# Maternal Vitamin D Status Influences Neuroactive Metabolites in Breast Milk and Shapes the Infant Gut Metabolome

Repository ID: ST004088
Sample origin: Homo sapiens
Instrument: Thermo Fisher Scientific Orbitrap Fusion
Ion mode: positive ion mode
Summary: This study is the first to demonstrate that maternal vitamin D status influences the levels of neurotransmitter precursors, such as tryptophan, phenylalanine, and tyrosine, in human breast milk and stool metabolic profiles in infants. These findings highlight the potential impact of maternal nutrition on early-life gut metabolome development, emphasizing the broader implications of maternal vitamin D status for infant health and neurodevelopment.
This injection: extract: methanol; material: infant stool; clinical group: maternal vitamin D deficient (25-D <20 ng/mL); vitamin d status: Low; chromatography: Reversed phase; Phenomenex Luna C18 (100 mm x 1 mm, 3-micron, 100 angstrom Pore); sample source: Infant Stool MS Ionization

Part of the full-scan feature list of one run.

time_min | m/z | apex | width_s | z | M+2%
7.68 | 331.1556 | 6.9e4 | 25 | 2 | -
7.70 | 183.0513 | 7.8e4 | 22 | - | -
7.74 | 371.3288 | 6.2e4 | 9 | - | -
7.81 | 116.9719 | 2.9e4 | 266 | - | -
7.90 | 371.3004 | 6.1e4 | 4 | - | -
7.96 | 371.3006 | 4.9e4 | 3 | - | -
8.00 | 251.6290 | 4.6e4 | 16 | 2 | -
8.02 | 371.3294 | 4.7e4 | 9 | - | -
8.04 | 371.3005 | 5.5e4 | 5 | 1 | -
8.13 | 280.1043 | 5.2e4 | 23 | - | -
8.13 | 371.3288 | 4.6e4 | 6 | - | -
8.20 | 371.3291 | 5.6e4 | 4 | - | -
8.21 | 375.6791 | 2.9e4 | 16 | - | -
8.31 | 371.3319 | 4.6e4 | 9 | - | -
8.33 | 371.3004 | 5.4e4 | 2 | - | -
8.36 | 346.1973 | 2.9e4 | 18 | - | -
8.38 | 371.3003 | 6.6e4 | 4 | 1 | -
8.39 | 463.2030 | 3.0e4 | 17 | 1 | -
8.40 | 299.1237 | 5.2e4 | 19 | - | -
8.42 | 339.1902 | 4.4e4 | 28 | - | -
8.50 | 153.0407 | 7.4e4 | 16 | - | -
8.50 | 377.1914 | 3.2e4 | 86 | - | -
8.52 | 380.1925 | 4.8e4 | 13 | - | -
8.52 | 221.0921 | 6.5e4 | 28 | 1 | -
8.52 | 190.1074 | 6.4e4 | 19 | 1 | -
8.55 | 408.1974 | 9.4e4 | 16 | - | -
8.55 | 371.3310 | 5.6e4 | 3 | - | -
8.55 | 308.1716 | 7.2e4 | 23 | - | -
8.56 | 356.6611 | 1.4e5 | 16 | - | -
8.58 | 383.6202 | 2.8e4 | 16 | 2 | -
8.59 | 338.1634 | 1.3e5 | 13 | - | -
8.59 | 357.1628 | 4.7e4 | 14 | - | -
8.60 | 295.1644 | 9.0e4 | 13 | 3 | -
8.62 | 338.6651 | 3.8e4 | 11 | 2 | -
8.63 | 347.1687 | 1.5e5 | 12 | 2 | -
8.63 | 282.5047 | 3.8e4 | 13 | 3 | -
8.64 | 338.1786 | 9.1e4 | 11 | - | -
8.65 | 374.1280 | 3.0e4 | 13 | - | -
8.66 | 338.5130 | 5.4e4 | 11 | 3 | -
8.67 | 382.6871 | 3.6e4 | 13 | - | -
8.72 | 301.8462 | 1.1e5 | 15 | 3 | -
8.74 | 371.3006 | 6.4e4 | 14 | 1 | -
8.77 | 344.5260 | 1.0e5 | 14 | 3 | -
8.81 | 363.5334 | 5.8e4 | 14 | 3 | -
8.81 | 276.1498 | 3.8e4 | 12 | - | -
8.82 | 371.3006 | 5.1e4 | 2 | 1 | -
8.82 | 268.1474 | 4.7e4 | 12 | 2 | -
8.82 | 469.2275 | 3.4e4 | 10 | - | -
8.83 | 131.9743 | 4.8e4 | 389 | - | -
8.83 | 470.2605 | 4.1e4 | 30 | - | -
8.83 | 366.6744 | 3.8e4 | 10 | 2 | -
8.85 | 371.3008 | 5.6e4 | 7 | 1 | -
8.86 | 146.0812 | 3.6e4 | 25 | - | -
8.86 | 330.1899 | 3.6e4 | 11 | 2 | -
8.87 | 375.6791 | 1.1e5 | 12 | 2 | -
8.87 | 313.1546 | 3.3e4 | 9 | 3 | -
8.89 | 197.1033 | 4.9e4 | 152 | - | -
8.92 | 313.1505 | 5.2e4 | 19 | - | -
8.92 | 304.1502 | 2.7e4 | 15 | - | -
8.94 | 494.1976 | 4.5e4 | 16 | - | -
8.94 | 371.3362 | 3.3e4 | 20 | - | -
8.95 | 217.1183 | 3.3e4 | 18 | - | -
8.96 | 371.3006 | 5.3e4 | 4 | 1 | -
8.97 | 253.1295 | 2.8e4 | 16 | - | -
8.98 | 413.2393 | 6.9e4 | 26 | 1 | -
8.98 | 370.1651 | 6.3e4 | 12 | 3 | -
8.98 | 168.0597 | 5.9e4 | 15 | - | -
9.00 | 285.8365 | 5.8e4 | 11 | 3 | -
9.01 | 360.2130 | 3.4e4 | 15 | - | -
9.02 | 371.3006 | 5.6e4 | 10 | 1 | -
9.05 | 223.1077 | 7.1e4 | 15 | 1 | -
9.06 | 238.1186 | 1.5e5 | 14 | 1 | -
9.06 | 423.1970 | 1.1e5 | 33 | 1 | -
9.11 | 391.1345 | 3.2e4 | 11 | - | -
9.12 | 406.7102 | 6.8e4 | 11 | 2 | -
9.12 | 245.0768 | 2.9e4 | 11 | - | -
9.12 | 429.6897 | 6.3e4 | 11 | 2 | -
9.12 | 595.2813 | 2.7e4 | 15 | 1 | -
9.13 | 356.6612 | 5.2e4 | 10 | 2 | -
9.16 | 420.5544 | 3.4e4 | 11 | - | -
9.20 | 382.6871 | 5.8e4 | 11 | - | -
9.20 | 357.8615 | 5.7e4 | 11 | 3 | -
9.20 | 371.3006 | 4.9e4 | 4 | 1 | -
9.22 | 237.1233 | 2.8e4 | 13 | - | -
9.22 | 391.1821 | 3.2e4 | 13 | - | -
9.23 | 276.1077 | 1.4e5 | 15 | - | -
9.25 | 179.0927 | 1.6e5 | 153 | - | -
9.25 | 298.1145 | 3.5e4 | 9 | - | -
9.25 | 394.1342 | 1.1e5 | 16 | 1 | -
9.25 | 371.3286 | 5.0e4 | 3 | - | -
9.25 | 319.5190 | 3.0e4 | 10 | - | -
9.26 | 206.1023 | 1.6e5 | 13 | 1 | -
9.29 | 415.1709 | 3.3e4 | 27 | - | -
9.30 | 434.1886 | 4.8e4 | 8 | 2 | -
9.31 | 346.1972 | 5.7e4 | 10 | 1 | -
9.31 | 229.6341 | 3.0e4 | 10 | - | -
9.32 | 274.1761 | 5.9e4 | 11 | 1 | 18
9.32 | 458.2003 | 5.0e4 | 9 | 2 | -
9.32 | 246.1336 | 4.1e4 | 14 | 1 | -
9.34 | 371.3290 | 4.7e4 | 22 | - | -
